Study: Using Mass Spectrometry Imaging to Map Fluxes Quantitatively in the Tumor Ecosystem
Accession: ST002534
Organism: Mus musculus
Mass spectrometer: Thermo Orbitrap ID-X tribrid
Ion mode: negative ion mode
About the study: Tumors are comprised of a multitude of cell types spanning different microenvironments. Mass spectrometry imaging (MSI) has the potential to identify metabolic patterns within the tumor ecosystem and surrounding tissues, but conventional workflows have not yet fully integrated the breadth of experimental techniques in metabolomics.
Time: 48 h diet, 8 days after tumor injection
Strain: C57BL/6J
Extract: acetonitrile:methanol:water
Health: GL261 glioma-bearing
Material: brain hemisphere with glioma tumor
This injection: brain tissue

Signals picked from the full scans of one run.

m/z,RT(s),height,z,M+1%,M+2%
123.902,375,1.1e4,-,-,-
76.519,375,9.8e3,-,-,-
699.287,375,8.0e3,-,-,-
563.176,375,8.0e3,-,-,-
830.355,375,6.4e3,-,-,-
131.064,375,6.2e3,-,-,-
153.532,375,5.9e3,-,-,-
125.900,375,5.9e3,-,-,-
130.059,375,5.5e3,-,-,-
254.078,375,4.6e3,-,-,-
114.936,375,3.8e3,-,-,-
121.029,375,3.7e3,-,-,-
125.899,375,3.6e3,-,-,-
271.061,375,2.5e3,-,-,-
135.045,375,2.4e3,-,-,-
97.028,375,2.0e3,-,-,-
73.567,375,2.0e3,-,-,-
173.045,375,1.8e3,-,-,-
103.999,375,1.6e3,-,-,-
93.035,375,1.5e3,-,-,-
103.003,377,2.4e4,-,-,-
408.185,377,1.7e4,-,-,-
91.021,377,1.4e4,-,-,-
793.174,377,1.4e4,-,-,-
175.025,377,1.4e4,-,-,-
337.078,377,1.1e4,-,-,-
146.040,377,1.0e4,-,-,-
299.098,377,8.7e3,-,-,-
173.009,377,8.3e3,-,-,-
156.946,377,6.5e3,-,-,-
76.520,377,2.3e3,-,-,-
306.054,377,2.2e3,-,-,-
142.051,377,1.9e3,-,-,-
293.099,379,1.1e4,-,-,-
540.056,379,6.1e3,-,-,-
170.046,379,4.5e3,-,-,-
121.041,379,4.0e3,-,-,-
245.971,379,3.7e3,-,-,-
475.111,379,2.8e3,-,-,-
201.981,379,1.6e3,-,-,-
